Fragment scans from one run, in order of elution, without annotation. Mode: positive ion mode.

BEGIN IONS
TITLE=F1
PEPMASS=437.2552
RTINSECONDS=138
217.0479 3
261.0415 5
295.1951 57
303.1243 3
313.2075 3
336.2248 7
339.2850 2
355.2150 8
355.2791 5
377.1291 14
377.1959 100
395.2092 6
396.2390 2
396.2682 3
END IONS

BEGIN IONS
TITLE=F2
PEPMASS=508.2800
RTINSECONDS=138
104.1060 4
167.9770 4
184.0709 2
323.0282 1
367.2841 14
379.0988 1
447.2258 32
465.2428 1
491.2305 3
508.2765 100
END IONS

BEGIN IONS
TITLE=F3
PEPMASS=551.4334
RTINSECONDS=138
88.1117 2
119.0852 8
119.0956 1
120.0887 6
121.0896 2
133.0645 3
184.0711 2
235.1485 3
237.1656 3
238.1648 3
264.1249 3
279.1186 3
294.2653 2
295.1923 71
297.1243 2
309.1303 2
313.2076 3
413.1945 4
464.3065 2
464.3293 3
491.2328 4
491.2849 2
516.3387 2
533.2777 2
534.2883 49
534.3751 2
551.4307 100
END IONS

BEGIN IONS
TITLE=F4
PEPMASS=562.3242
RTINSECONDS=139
161.9630 2
441.2065 62
452.1671 2
459.2317 4
461.1773 4
461.2031 4
501.1674 7
502.2611 89
503.2450 12
503.2702 2
524.2310 3
524.2433 7
531.2686 2
545.3386 5
562.3302 100
END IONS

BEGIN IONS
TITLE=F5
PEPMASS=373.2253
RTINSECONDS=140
81.0675 5
95.0899 4
119.0842 5
121.1003 9
150.1426 5
220.1305 10
245.2281 6
246.2290 14
263.2389 20
264.2370 42
264.2534 10
271.9387 16
283.2705 5
284.2731 31
291.1579 7
295.1938 100
295.2234 5
296.1098 5
296.2021 5
310.3391 5
312.3309 7
313.2138 7
313.3119 7
313.3375 5
313.3449 9
338.2732 36
338.2950 5
355.1688 6
355.2133 30
355.3146 26
356.1070 8
356.1234 6
356.2833 34
356.2969 16
356.3215 15
373.2231 8
END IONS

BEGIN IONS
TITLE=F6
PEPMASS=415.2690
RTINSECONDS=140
119.0863 20
135.0818 2
281.1345 2
295.1947 100
296.2039 3
313.2063 5
355.2192 20
355.2519 6
END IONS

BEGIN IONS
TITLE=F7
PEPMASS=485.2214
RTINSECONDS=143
59.0613 1
71.0629 1
151.0509 2
159.0782 1
205.0437 1
207.0964 1
215.1419 2
217.1018 1
223.0516 11
240.2255 1
241.1971 2
243.1768 1
271.2034 3
279.1152 5
281.1297 1
297.1262 3
305.2331 2
324.3246 5
324.3426 1
327.2348 1
335.1707 1
335.1868 2
342.3090 1
343.3122 1
344.3185 1
361.0893 1
365.2646 1
373.0931 3
425.1732 1
427.3935 4
429.1621 26
450.3616 1
467.3540 1
468.2759 1
483.6933 1
485.2212 100
END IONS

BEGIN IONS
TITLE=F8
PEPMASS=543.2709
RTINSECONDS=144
59.0625 16
89.0582 2
129.1017 2
133.0875 2
134.0910 1
135.0934 1
179.1155 1
225.0094 1
265.1112 1
301.1375 1
327.2094 4
328.2029 6
329.2079 13
330.2136 8
395.1671 2
395.1908 2
417.1903 1
437.2009 1
439.1420 2
439.1908 2
480.9578 2
482.8959 1
483.1944 2
483.2137 1
483.2790 1
483.3147 1
485.1223 1
485.2461 2
499.1888 5
499.2063 3
506.3678 1
524.3696 1
525.2830 1
526.4117 1
526.4323 4
543.2761 100
END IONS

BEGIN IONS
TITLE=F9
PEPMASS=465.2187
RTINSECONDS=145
119.0860 6
131.0834 3
155.0108 3
173.0192 2
186.9925 4
193.1008 3
197.0710 3
205.0948 3
220.1232 30
223.1477 18
225.0689 5
235.1461 94
236.1294 2
236.1488 4
237.1645 14
251.1455 5
281.1096 9
292.2963 5
293.3035 43
299.1222 5
301.1403 8
310.3105 7
311.3158 25
313.1378 6
331.1433 100
361.2038 9
391.2675 5
391.2876 2
405.1622 2
405.2155 5
405.2357 3
422.2829 3
446.3069 4
447.3035 32
447.3356 3
465.2229 42
END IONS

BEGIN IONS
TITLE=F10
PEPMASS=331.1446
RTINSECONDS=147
91.0549 9
92.0586 7
98.9833 6
119.0848 4
123.1156 3
147.0875 3
149.0222 6
150.0263 6
174.9889 3
193.0967 3
205.0971 15
206.0868 7
220.1230 81
221.0894 2
222.1421 2
223.1486 10
225.0646 6
233.1391 3
234.1411 7
235.1467 91
236.1227 10
236.1562 4
237.1637 2
250.1375 4
251.1416 5
253.0079 2
281.1118 2
282.2429 4
313.1413 6
313.2679 4
314.1490 12
331.1453 100
END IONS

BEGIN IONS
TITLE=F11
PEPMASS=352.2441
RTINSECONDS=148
55.0592 6
59.0646 6
74.0979 100
121.1028 3
131.0764 5
149.0268 11
269.0722 8
269.1532 7
279.0890 3
293.2343 9
317.2814 6
335.2791 9
335.2986 14
END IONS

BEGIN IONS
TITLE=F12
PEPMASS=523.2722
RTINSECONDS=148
59.0614 10
104.1083 1
184.0683 6
184.0814 2
185.0740 2
380.0965 1
403.2155 36
463.1464 6
463.1677 1
463.2246 8
463.2710 2
463.3135 2
505.3372 2
506.2469 2
523.2693 100
END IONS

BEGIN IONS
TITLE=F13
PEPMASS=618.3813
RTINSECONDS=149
88.1124 25
119.0831 1
336.1840 3
339.2714 2
455.3451 3
459.2182 3
531.2885 3
557.1724 3
618.3726 100
END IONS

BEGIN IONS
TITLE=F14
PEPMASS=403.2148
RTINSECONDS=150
59.0620 3
59.0790 1
125.0953 1
125.1105 3
129.0521 1
301.1321 5
321.2125 32
329.1627 2
339.2238 2
343.2036 5
362.2342 1
385.2914 3
385.3191 3
385.3423 4
385.3662 1
386.2437 2
386.3297 3
403.2118 100
END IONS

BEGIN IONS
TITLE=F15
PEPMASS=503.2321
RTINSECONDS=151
147.0188 9
175.0164 5
241.0626 3
321.0277 21
321.0518 5
321.2155 4
377.0902 85
433.1552 27
486.3437 2
503.2366 100
END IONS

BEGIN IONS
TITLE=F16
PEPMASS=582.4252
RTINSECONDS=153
184.0716 7
219.1689 2
303.1538 2
337.0244 3
338.0206 3
393.0811 3
459.2181 2
461.2263 2
506.3609 5
520.2828 7
524.3707 100
525.1842 3
526.1794 6
526.1980 5
565.2360 2
END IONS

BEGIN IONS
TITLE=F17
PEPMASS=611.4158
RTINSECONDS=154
59.0639 2
355.0842 2
356.0657 1
524.3691 17
524.3978 1
526.2849 7
526.3175 1
551.1865 2
551.2346 1
609.3473 1
611.4109 100
END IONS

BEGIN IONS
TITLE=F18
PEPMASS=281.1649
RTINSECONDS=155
121.0316 3
122.0312 4
123.0321 3
149.0229 54
150.0256 75
151.0278 100
205.0820 2
206.0882 8
207.0904 21
281.1638 28
END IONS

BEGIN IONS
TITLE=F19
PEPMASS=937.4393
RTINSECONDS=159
301.1400 32
659.2864 85
937.4389 100
END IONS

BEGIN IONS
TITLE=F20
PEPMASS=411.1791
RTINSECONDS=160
59.0630 9
111.0393 4
119.0902 3
133.0678 64
134.0862 2
135.0785 13
195.1301 8
196.1286 6
197.1277 21
213.0964 4
215.1037 8
309.2138 13
310.2137 66
353.2606 4
355.2242 8
393.2435 8
393.3120 14
393.3504 37
394.3367 17
411.1801 100
END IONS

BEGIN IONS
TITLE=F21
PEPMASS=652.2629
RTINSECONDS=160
184.0762 7
523.1632 3
590.1494 6
635.2909 100
635.3270 16
635.3671 5
637.3217 5
644.2941 6
652.2630 5
END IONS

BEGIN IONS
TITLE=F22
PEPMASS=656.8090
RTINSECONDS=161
525.1802 4
526.1886 4
527.1890 7
581.2452 17
582.2496 9
583.2487 34
637.3066 52
638.3099 4
639.3135 100
640.3154 10
654.3378 9
656.8084 22
END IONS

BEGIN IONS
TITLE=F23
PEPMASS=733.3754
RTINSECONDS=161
59.0630 8
97.0759 42
184.0684 14
733.3809 100
END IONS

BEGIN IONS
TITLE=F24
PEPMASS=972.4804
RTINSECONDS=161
581.2422 12
637.3054 100
638.3106 8
654.3324 39
655.3410 3
972.4821 34
END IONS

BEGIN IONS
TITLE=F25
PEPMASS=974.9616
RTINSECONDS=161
581.2414 12
637.3057 96
638.3081 10
639.3096 4
654.3309 24
655.3373 3
656.3411 2
659.2866 68
660.2852 3
966.4497 4
974.9572 100
END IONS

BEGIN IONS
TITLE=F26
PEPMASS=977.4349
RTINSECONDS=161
637.2946 2
638.3180 2
659.2867 87
660.2959 7
977.4353 100
END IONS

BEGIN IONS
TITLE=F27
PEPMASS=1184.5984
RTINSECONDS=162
397.2008 5
411.1812 2
531.2752 100
548.3011 12
637.3046 11
654.3346 5
1184.6030 71
END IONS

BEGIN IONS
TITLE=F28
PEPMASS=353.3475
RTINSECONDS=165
74.0976 6
75.0999 2
123.1157 3
232.9146 3
308.2938 73
336.3237 23
353.3481 100
END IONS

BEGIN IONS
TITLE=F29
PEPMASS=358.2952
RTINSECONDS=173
87.0453 8
212.2357 2
229.0393 1
256.2600 1
256.9631 4
266.2575 1
272.2579 1
298.2735 15
313.1466 1
316.2790 1
341.0923 17
341.2982 1
358.2939 100
END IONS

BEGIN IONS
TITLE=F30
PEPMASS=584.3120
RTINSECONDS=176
159.0806 16
175.0140 3
219.1765 3
220.1796 2
231.0765 7
253.1154 3
371.2194 2
443.3491 2
483.1947 10
510.2891 2
526.2707 7
539.2582 70
566.3790 2
584.3124 100
END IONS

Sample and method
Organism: Mus musculus
Study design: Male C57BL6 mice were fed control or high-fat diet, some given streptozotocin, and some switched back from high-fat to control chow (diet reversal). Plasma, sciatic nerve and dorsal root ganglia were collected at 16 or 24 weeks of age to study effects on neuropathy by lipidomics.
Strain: C57BL/6
Material: sciatic nerve
Time: 16 weeks of age
Treatment: high-fat diet
Data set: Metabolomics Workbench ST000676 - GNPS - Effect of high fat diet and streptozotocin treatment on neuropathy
